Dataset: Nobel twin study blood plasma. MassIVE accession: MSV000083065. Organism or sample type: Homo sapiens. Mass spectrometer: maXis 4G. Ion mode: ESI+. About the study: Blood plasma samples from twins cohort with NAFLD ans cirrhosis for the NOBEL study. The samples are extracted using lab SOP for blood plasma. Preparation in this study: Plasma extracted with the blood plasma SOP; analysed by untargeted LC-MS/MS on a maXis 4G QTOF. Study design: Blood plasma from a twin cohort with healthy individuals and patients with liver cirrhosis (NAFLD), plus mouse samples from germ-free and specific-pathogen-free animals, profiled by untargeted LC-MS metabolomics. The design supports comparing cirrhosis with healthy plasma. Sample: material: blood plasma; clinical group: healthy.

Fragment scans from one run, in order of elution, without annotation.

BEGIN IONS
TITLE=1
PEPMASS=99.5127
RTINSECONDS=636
88.0054 100
97.0090 66
79.0000 40
98.0075 22
78.0927 17
88.9988 14
83.9959 14
97.0885 13
END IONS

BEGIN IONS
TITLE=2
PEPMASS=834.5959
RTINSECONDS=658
184.0740 100
236.2385 39
492.4796 28
834.6017 26
264.2702 20
816.5911 14
124.9997 9
185.0772 7
817.5836 7
575.5048 7
832.5909 6
510.4895 6
830.5695 5
493.4814 5
831.5654 5
237.2405 5
265.2737 4
224.2350 4
END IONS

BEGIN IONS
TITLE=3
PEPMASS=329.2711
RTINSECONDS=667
184.0742 100
236.2389 43
207.1230 15
124.9987 14
327.3537 14
185.0831 13
236.1964 12
313.3039 12
237.2408 12
317.2343 11
86.0938 10
245.8780 10
75.0272 8
141.0940 8
250.1235 8
284.1310 8
239.2409 7
264.2676 7
END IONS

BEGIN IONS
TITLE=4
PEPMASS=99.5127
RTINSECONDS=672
97.0117 100
88.0059 40
83.9974 33
98.0075 20
78.9977 15
88.0365 13
79.9957 12
89.0231 10
97.0892 7
88.9995 7
97.1181 6
96.9149 4
END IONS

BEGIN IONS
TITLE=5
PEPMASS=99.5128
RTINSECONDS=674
97.0092 100
98.0087 33
88.0036 30
78.9993 28
83.9974 12
89.0051 12
END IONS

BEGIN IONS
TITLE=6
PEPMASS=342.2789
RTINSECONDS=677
184.0740 100
262.2536 76
263.2564 11
125.0000 8
342.2777 7
86.0971 6
256.2588 6
185.0787 6
186.0741 4
85.0656 4
184.0266 4
239.2376 3
153.0932 3
90.9974 2
251.9656 2
111.1205 2
143.0126 2
321.2077 2
END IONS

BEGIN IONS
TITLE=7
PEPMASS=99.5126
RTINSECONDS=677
97.0097 100
88.0044 85
83.9972 11
84.9945 8
78.9960 7
END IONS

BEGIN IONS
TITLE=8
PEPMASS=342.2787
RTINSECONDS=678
184.0745 100
262.2545 73
342.2766 10
125.0010 9
239.2415 8
263.2612 5
86.0969 5
185.0783 5
83.0857 3
186.0791 3
96.9170 3
217.1924 2
131.0828 2
295.2397 2
139.1330 2
201.0187 2
321.2599 2
262.1484 2
END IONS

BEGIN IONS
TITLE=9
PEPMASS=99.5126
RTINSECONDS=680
88.0056 100
97.0102 90
78.9996 51
98.0069 9
88.9996 3
END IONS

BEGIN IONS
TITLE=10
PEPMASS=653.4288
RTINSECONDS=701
391.1992 100
653.4250 52
392.2048 29
393.1945 22
389.1842 21
371.1770 18
373.1896 12
394.2003 10
158.9950 9
262.0337 8
173.0105 7
185.0041 6
264.2693 6
388.2017 6
374.1854 5
301.0988 5
199.0027 5
174.9908 4
END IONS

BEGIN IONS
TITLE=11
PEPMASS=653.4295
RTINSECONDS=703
391.2001 100
653.4285 57
393.1987 35
392.2008 23
373.1894 22
389.1899 20
371.1710 15
158.9957 12
375.1812 10
170.9957 10
394.1987 9
262.0374 8
173.0110 8
185.0103 7
393.1419 6
203.0275 6
337.1643 5
176.9820 5
END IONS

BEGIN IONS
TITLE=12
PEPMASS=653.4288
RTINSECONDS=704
391.2000 100
653.4244 60
393.1948 30
371.1780 18
392.2004 18
373.1938 15
389.1854 13
199.0266 11
184.0736 9
394.2032 9
262.0422 9
170.9958 8
184.9855 7
374.1831 7
158.9885 6
161.0016 6
187.0100 6
375.1810 6
END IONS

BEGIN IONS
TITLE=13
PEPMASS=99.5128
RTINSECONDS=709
97.0100 100
88.0053 72
98.0076 28
89.0044 14
78.9984 9
93.0050 7
97.0621 7
83.9959 6
87.8965 5
97.0454 4
END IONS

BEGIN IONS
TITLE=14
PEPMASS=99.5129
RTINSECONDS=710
97.0097 100
88.0047 41
98.0061 14
78.9999 14
93.9995 7
93.0016 6
END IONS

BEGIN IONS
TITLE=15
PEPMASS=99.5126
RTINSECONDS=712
97.0105 100
88.0051 56
78.9991 31
98.0088 20
89.0040 10
79.9984 9
85.0558 9
76.9349 8
83.9963 8
95.8990 7
93.9968 4
END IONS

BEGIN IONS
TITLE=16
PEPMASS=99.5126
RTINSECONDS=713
97.0095 100
88.0056 54
89.0029 48
98.0080 30
78.9984 20
END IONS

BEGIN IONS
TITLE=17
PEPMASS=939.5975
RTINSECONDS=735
939.5898 100
184.0734 86
163.1112 23
283.0025 16
937.7225 12
146.9794 11
191.1117 11
937.6030 11
203.1823 11
296.1466 11
500.3343 11
667.3110 10
181.0798 10
136.8879 10
305.9581 10
351.9424 10
564.2301 10
185.0781 9
END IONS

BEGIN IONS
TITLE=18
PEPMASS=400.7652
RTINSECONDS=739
184.0748 100
389.2580 38
380.2538 28
389.7589 26
390.2595 21
380.7533 19
124.9994 14
381.2518 12
185.0789 12
371.2455 11
372.2498 10
371.7502 10
390.7586 10
86.0958 9
264.2700 8
301.1610 8
294.1638 8
382.2468 5
END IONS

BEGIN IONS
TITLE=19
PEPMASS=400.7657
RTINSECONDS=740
184.0742 100
389.2577 57
389.7587 28
390.2553 25
380.2536 22
371.2457 20
380.7542 18
390.7573 14
391.2539 11
294.1552 8
371.7509 8
293.1581 8
381.2423 8
185.0799 7
125.0012 7
302.1599 7
295.1534 5
262.2565 5
END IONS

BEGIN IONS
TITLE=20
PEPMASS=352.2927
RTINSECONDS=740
184.0737 100
264.2700 55
343.2863 14
265.2719 13
124.9997 8
185.0771 7
343.7885 5
256.2643 5
236.2395 4
86.0965 4
239.2362 2
85.1024 2
95.0862 1
81.0722 1
126.0024 1
222.2272 1
109.1024 1
82.0674 1
END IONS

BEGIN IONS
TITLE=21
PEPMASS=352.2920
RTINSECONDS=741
184.0739 100
264.2694 64
265.2735 14
343.2870 9
124.9994 9
86.0973 5
256.2610 5
236.2391 4
185.0785 3
343.7900 3
186.0806 2
95.0834 2
239.2340 2
82.0676 2
257.2737 1
96.0868 1
85.1008 1
266.2711 1
END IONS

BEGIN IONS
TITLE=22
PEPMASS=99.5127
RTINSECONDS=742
97.0096 100
88.0046 64
78.9972 12
END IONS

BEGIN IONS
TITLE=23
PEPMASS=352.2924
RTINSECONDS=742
184.0738 100
264.2704 67
343.2878 13
265.2729 12
125.0003 8
185.0761 6
86.0963 3
236.2374 3
343.7896 3
85.1021 2
256.2609 2
95.0845 2
239.2373 2
109.0995 2
82.0677 1
121.1003 1
104.1095 1
END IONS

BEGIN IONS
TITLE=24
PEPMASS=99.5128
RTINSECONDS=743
99.5128 100
97.0100 74
88.0044 54
90.5068 18
90.2416 13
80.4991 12
88.8454 12
END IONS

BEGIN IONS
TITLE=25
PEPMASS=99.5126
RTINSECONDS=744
97.0102 100
88.0044 39
98.0069 24
89.0016 14
79.0003 9
80.9725 9
87.9728 7
97.0395 6
82.0665 5
END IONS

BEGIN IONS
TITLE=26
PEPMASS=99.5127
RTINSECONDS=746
88.0049 100
97.0094 61
98.0093 18
97.0295 10
END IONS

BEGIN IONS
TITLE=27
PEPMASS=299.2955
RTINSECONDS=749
299.2980 100
79.0578 8
117.0920 6
195.1813 5
222.7801 5
121.1016 5
135.1214 5
190.9802 5
97.1035 5
135.1024 4
83.0838 4
146.1239 4
297.2105 4
147.1196 4
233.9061 3
165.1677 2
220.9288 2
282.1046 2
END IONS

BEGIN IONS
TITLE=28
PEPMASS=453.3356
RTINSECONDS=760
453.3314 100
187.0365 39
184.0723 10
451.2118 9
188.0384 5
185.0796 5
276.1448 5
181.1965 4
299.1601 4
85.1011 4
177.1596 4
136.1232 4
157.0144 4
175.1407 4
181.0248 4
260.9280 3
265.1109 3
195.0919 3
END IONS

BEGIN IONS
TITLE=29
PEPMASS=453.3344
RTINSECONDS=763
453.3348 100
187.0365 76
188.0395 7
450.2948 5
184.0725 5
141.1274 4
432.4537 4
189.0414 4
447.2826 4
160.8821 3
186.1566 3
451.3073 3
101.0733 3
166.0168 3
138.0535 3
125.0886 3
153.0882 3
140.0347 2
END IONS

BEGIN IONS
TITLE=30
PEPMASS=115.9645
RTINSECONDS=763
115.9641 100
92.9495 9
END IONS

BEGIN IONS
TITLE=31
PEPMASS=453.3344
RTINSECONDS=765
453.3354 100
187.0383 90
188.0430 9
451.2599 4
184.0750 3
450.2965 2
435.3093 2
451.2235 2
189.0130 2
205.0487 2
190.9964 2
224.0720 2
228.0651 2
358.1175 2
242.1285 1
151.1377 1
180.0149 1
240.0943 1
END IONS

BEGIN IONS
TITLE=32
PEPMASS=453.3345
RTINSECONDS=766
453.3357 100
187.0372 72
188.0430 7
205.0491 3
451.2259 2
184.0801 1
209.0335 1
101.0724 1
189.0408 1
184.1017 1
288.0755 1
184.1280 1
235.2052 1
206.0493 1
250.0861 1
299.3217 1
200.9876 1
206.9149 1
END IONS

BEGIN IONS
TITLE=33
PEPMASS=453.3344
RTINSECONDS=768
453.3332 100
187.0368 69
188.0419 9
451.2961 3
450.7365 3
205.0476 3
158.0662 2
168.8268 1
189.0486 1
111.0405 1
251.0954 1
295.1497 1
337.9654 1
451.2095 1
450.2847 1
154.0775 1
137.1304 1
259.1311 1
END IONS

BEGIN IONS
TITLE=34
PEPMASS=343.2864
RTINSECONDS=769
184.0735 100
264.2715 51
125.0015 17
265.2773 14
185.0812 10
210.8826 10
236.2452 9
96.0810 8
239.2417 7
93.0684 6
318.1858 6
273.1469 6
341.2648 6
184.1122 6
341.3580 6
261.8697 5
325.1020 5
276.1303 5
END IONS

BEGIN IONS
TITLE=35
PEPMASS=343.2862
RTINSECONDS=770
184.0741 100
264.2687 62
225.0714 9
236.2355 9
185.0768 7
341.2697 7
97.0674 7
270.0963 7
266.2721 6
280.9034 6
201.8337 6
268.1363 6
322.9123 5
284.3040 5
184.0187 5
175.0075 5
314.0744 5
341.1710 4
END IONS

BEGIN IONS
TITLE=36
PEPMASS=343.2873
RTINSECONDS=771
264.2664 100
184.0745 94
256.2774 20
86.0952 19
125.0047 10
237.2557 10
228.1088 10
85.1023 9
220.2114 7
95.0806 7
185.0757 7
282.0850 7
300.1391 7
167.1080 6
82.0698 6
161.0702 6
184.0470 6
341.0814 6
END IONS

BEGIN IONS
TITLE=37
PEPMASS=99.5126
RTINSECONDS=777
97.0099 100
88.0052 36
89.0029 31
78.9979 11
98.0052 10
79.9955 9
83.9968 9
96.9235 8
96.9030 6
END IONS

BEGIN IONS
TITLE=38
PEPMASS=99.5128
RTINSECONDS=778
97.0093 100
88.0050 61
97.0453 40
98.0091 27
END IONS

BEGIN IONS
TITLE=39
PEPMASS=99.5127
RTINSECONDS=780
97.0114 100
79.0000 19
88.0092 8
89.0019 8
98.0016 8
92.9485 7
89.9987 7
END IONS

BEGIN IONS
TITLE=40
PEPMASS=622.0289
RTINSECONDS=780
622.0328 100
247.9323 11
333.9504 9
540.0038 7
269.9385 7
619.5479 6
269.2299 6
121.0206 6
287.9458 6
207.9557 6
291.9383 6
620.4371 6
185.9490 5
290.9226 5
413.9716 5
237.0813 5
619.4725 5
188.9061 5
END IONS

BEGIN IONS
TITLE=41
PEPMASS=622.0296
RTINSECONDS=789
622.0324 100
212.9155 7
540.0104 7
619.5559 7
229.9216 5
203.1505 5
253.9516 5
413.9768 5
558.0137 5
620.3734 5
620.4310 4
327.3304 4
619.3876 4
264.2606 4
419.1842 4
560.0496 4
359.1388 4
503.3091 4
END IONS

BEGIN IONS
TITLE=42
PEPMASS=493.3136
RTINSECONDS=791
493.3174 100
83.0856 6
491.2924 6
195.0916 5
334.1112 5
447.2351 5
101.0705 5
170.1887 5
171.0350 5
489.8152 5
134.9465 4
249.1861 4
478.4350 4
123.0402 4
191.1078 4
415.7940 4
488.0078 4
313.2876 4
END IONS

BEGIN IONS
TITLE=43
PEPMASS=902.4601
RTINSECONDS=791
305.9847 100
902.4563 100
306.9796 44
146.9816 41
184.0732 38
307.9833 30
285.0028 23
95.0850 21
899.6319 20
900.4111 20
102.0910 19
295.9785 16
217.0150 15
275.9855 15
832.6258 15
775.5135 15
898.6614 15
899.3737 15
END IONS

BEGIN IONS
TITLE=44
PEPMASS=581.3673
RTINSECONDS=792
581.3693 100
283.2632 10
190.9036 7
184.0752 5
579.4221 5
285.2268 4
178.0557 4
163.1469 4
461.4466 4
183.0967 4
83.0845 4
111.0828 4
259.1222 4
331.3932 4
578.4023 4
300.1396 4
525.2822 4
324.1902 3
END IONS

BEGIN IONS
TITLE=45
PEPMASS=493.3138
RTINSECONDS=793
493.3152 100
267.1162 9
184.0694 8
240.9959 8
489.8102 8
173.9818 7
163.0784 6
327.0794 6
185.0093 6
215.0932 6
225.0488 6
491.3973 6
165.1117 5
83.0852 5
137.0538 5
241.1018 5
266.2946 5
274.8090 5
END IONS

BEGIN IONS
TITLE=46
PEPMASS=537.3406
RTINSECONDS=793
537.3416 100
283.2820 8
282.2801 8
385.2583 6
287.1395 6
489.8079 6
311.2983 5
336.7992 5
371.1123 5
215.7901 4
277.1031 4
280.8624 4
316.8460 4
421.2386 4
135.0446 4
101.0745 4
214.8608 4
325.8181 4
END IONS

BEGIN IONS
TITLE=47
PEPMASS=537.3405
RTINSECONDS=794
537.3408 100
282.2780 12
290.7990 10
299.3044 8
283.2706 7
431.3647 6
489.8332 6
125.1337 6
400.9991 6
535.2826 6
249.1097 5
364.7957 5
483.2562 5
123.1083 5
300.0544 5
498.9564 5
337.1132 5
256.2658 5
END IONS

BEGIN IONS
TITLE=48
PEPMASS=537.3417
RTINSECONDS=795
537.3412 100
489.8138 16
199.0997 10
282.2754 9
283.2842 9
296.8225 9
481.2673 8
381.7977 8
471.7934 7
285.0290 7
110.0721 7
188.0671 6
252.2683 6
209.0768 6
534.4732 6
311.3004 5
463.4498 5
153.0749 5
END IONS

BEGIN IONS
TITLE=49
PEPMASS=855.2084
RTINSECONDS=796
855.2098 100
184.0746 44
355.0688 32
356.0753 27
371.0995 23
373.1016 20
852.4981 18
285.0124 18
146.9807 18
851.4978 16
305.9780 16
372.1035 16
357.0660 15
299.0647 15
445.1209 14
360.0288 13
223.0691 12
225.0406 12
END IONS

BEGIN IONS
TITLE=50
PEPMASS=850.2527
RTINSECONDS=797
355.0712 100
371.1037 98
184.0759 65
372.1072 58
299.0623 56
359.0279 44
445.1183 41
808.0031 41
285.0101 33
223.0642 31
281.0508 28
225.0444 26
267.0012 26
305.9841 24
373.0991 23
447.1203 23
207.0348 19
446.1183 18
END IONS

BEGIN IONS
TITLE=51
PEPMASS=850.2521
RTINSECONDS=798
371.1020 100
184.0750 100
355.0688 76
808.0046 54
223.0650 46
299.0627 44
359.0298 41
445.1222 36
372.1013 34
285.0112 31
225.0441 25
267.0010 23
357.0636 20
207.0350 19
446.1278 18
125.0006 17
373.0759 16
341.0161 15
END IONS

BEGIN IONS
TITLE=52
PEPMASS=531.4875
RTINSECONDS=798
531.4861 100
529.4271 19
316.8574 12
116.0590 12
184.0731 11
198.8737 11
508.8684 10
295.1622 9
205.0178 8
282.2733 8
368.3036 8
336.1940 8
360.9038 8
398.2080 8
223.1313 8
469.8275 8
487.8177 8
190.1105 7
END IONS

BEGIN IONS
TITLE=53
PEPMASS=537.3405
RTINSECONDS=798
537.3405 100
489.8083 11
336.7957 8
282.2802 8
191.1158 7
287.1453 7
521.5052 6
535.3370 6
123.0937 5
535.3900 5
171.0110 5
490.8024 5
487.8179 5
534.4517 5
479.2591 4
378.8180 4
123.0796 4
306.8091 4
END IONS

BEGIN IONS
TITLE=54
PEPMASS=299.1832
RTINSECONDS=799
299.1846 100
82.0370 11
256.9190 11
166.0928 9
201.1122 8
231.8664 8
163.1527 7
102.1094 7
175.1143 7
213.0991 7
255.1308 7
242.0742 6
154.0888 6
80.9483 6
162.0758 5
235.8944 5
215.0672 5
279.2408 4
END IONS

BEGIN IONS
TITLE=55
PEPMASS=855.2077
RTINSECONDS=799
184.0759 100
305.9803 92
855.2099 85
852.5055 41
86.0973 31
851.4999 28
372.1001 27
306.9784 27
266.9975 24
355.0718 23
299.0623 22
356.0693 20
851.6269 18
809.0152 18
445.1334 17
146.9818 16
359.0258 16
157.0130 15
END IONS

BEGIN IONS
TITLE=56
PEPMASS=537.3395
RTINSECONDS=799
537.3387 100
489.8104 13
283.2819 11
282.2863 10
80.9519 9
346.9242 9
191.0726 8
144.0767 8
283.0329 8
199.8988 7
469.4704 7
125.0337 7
453.7929 7
300.3200 6
471.9642 6
265.7853 6
83.0861 6
165.1300 6
END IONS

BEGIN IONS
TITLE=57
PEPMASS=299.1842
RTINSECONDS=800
299.1825 100
188.0813 13
87.9779 11
82.0643 9
186.9683 9
115.9625 8
267.0083 7
85.0667 7
237.1172 7
281.2505 6
161.0828 6
136.0832 6
281.0522 5
229.1799 5
255.1329 5
230.8684 5
END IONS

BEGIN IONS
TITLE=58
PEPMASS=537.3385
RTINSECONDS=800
537.3387 100
282.2868 11
316.7979 8
535.3405 8
381.8210 7
109.1021 6
270.7469 6
110.0568 6
274.8025 6
173.9888 5
331.1073 5
318.8084 5
119.9622 5
363.7869 5
489.8326 5
208.9201 5
281.2969 5
300.3087 5
END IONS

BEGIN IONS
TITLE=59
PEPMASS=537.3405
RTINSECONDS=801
537.3413 100
283.2826 14
282.2809 9
156.0726 9
534.3412 6
253.2668 6
176.1548 5
299.3044 5
125.0215 5
227.0415 5
372.1151 5
465.7911 5
83.0853 4
519.4887 4
141.0615 4
429.1020 4
108.0897 4
159.8523 4
END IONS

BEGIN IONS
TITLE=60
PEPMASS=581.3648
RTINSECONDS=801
581.3662 100
452.3613 12
431.3221 8
579.4968 7
240.0899 5
451.1999 5
209.1935 5
190.9046 5
371.7118 5
263.9701 5
403.3271 5
453.3712 5
359.1681 4
579.3598 4
105.0693 4
375.2903 4
125.0684 4
158.9867 4
END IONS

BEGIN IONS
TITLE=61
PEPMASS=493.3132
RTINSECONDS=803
493.3132 100
452.3598 13
453.3622 6
190.9063 6
435.2108 5
109.1002 5
82.9451 5
182.8699 5
222.0801 5
491.5269 5
147.0458 5
156.0707 4
391.0316 4
490.4264 4
209.0119 4
391.1519 4
490.8040 4
209.0779 4
END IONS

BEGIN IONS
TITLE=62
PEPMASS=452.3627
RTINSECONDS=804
452.3641 100
449.2933 27
450.2777 25
187.0385 16
433.0831 15
303.3025 12
317.1070 12
259.0830 11
413.2698 11
150.0890 10
432.9986 10
449.1786 10
267.8124 9
145.0181 9
317.0795 9
184.0733 8
363.7955 8
199.0211 8
END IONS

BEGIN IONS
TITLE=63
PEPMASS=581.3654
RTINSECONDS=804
581.3649 100
452.3646 74
453.3679 35
579.4031 12
135.9719 10
136.0504 9
578.5203 9
165.1150 9
395.2384 8
207.1095 8
546.5010 8
181.1228 8
239.0634 7
579.4641 7
178.1207 7
188.9084 7
197.0762 7
461.9247 7
END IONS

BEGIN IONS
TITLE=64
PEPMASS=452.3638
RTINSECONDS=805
452.3691 100
450.2914 52
449.2935 38
187.0847 15
185.0074 14
450.2102 14
165.0208 13
199.9378 13
450.7569 12
163.0200 11
377.1680 11
147.0428 10
370.9775 10
340.7805 10
222.9785 10
223.0903 9
121.1028 8
430.9945 7
END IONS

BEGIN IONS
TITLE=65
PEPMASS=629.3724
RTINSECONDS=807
629.3767 100
626.3917 17
627.5408 15
627.3967 11
264.2674 8
401.2619 7
268.3070 7
626.3034 7
97.1040 6
181.8906 6
625.3785 6
282.2783 6
303.0266 6
189.0115 6
254.9939 6
181.0026 6
253.0368 6
275.1093 6
END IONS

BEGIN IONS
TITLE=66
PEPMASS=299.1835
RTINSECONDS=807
299.1863 100
253.1780 11
249.0307 7
253.1456 6
239.1322 6
279.2397 6
186.9419 5
297.2993 5
215.0844 5
281.2437 5
241.9092 5
139.9416 5
198.1313 4
215.1044 4
115.9594 4
194.9962 4
296.9798 4
233.8965 4
END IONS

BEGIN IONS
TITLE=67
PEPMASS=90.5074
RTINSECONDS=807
88.0050 100
78.9990 29
88.5069 9
83.9966 7
END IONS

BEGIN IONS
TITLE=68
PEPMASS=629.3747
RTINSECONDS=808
629.3826 100
627.3964 51
626.3907 46
626.3415 28
625.3999 24
627.3311 24
469.3556 22
349.2706 19
584.3137 19
348.3207 18
362.0068 18
262.2490 17
498.2390 17
371.0982 16
626.1833 16
115.0728 16
335.1513 16
355.1419 16
END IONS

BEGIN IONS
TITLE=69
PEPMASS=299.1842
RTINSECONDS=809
299.1829 100
253.1810 20
111.0798 10
292.8984 10
283.2650 9
229.0757 9
217.8875 7
99.0383 6
147.1188 6
235.8930 5
185.9847 4
193.9977 4
253.9498 4
295.8176 3
251.9548 2
256.2816 2
END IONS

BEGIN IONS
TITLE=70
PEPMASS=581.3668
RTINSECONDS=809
581.3648 100
579.3499 9
166.0977 9
250.1842 8
190.8971 7
299.3047 7
579.3223 7
328.7549 6
155.0667 6
282.2787 6
453.2223 6
579.6001 6
378.2410 6
256.8242 6
477.3971 6
526.4785 6
151.1460 5
579.6672 5
END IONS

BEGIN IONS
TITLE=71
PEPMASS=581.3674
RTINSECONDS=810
581.3638 100
438.8036 14
459.2943 11
323.1477 10
539.0108 10
248.8608 10
97.1021 9
246.0819 9
83.0482 8
137.0773 8
225.0503 8
319.0986 8
201.0592 7
579.3465 7
262.9551 7
217.1677 7
325.7880 7
554.4669 7
END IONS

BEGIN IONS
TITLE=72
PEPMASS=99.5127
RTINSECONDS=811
97.0084 100
83.9987 22
79.0001 18
END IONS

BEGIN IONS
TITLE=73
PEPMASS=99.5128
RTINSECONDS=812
97.0109 100
88.0041 55
89.1085 19
END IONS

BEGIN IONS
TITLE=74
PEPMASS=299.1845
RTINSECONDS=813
299.1841 100
80.9477 10
97.0648 5
131.0527 5
283.1114 5
198.1036 4
297.1217 4
87.0394 4
136.0903 4
297.2419 4
179.0980 4
123.1175 4
282.2857 4
226.0382 3
268.0696 3
163.0332 3
279.2250 3
178.0898 2
END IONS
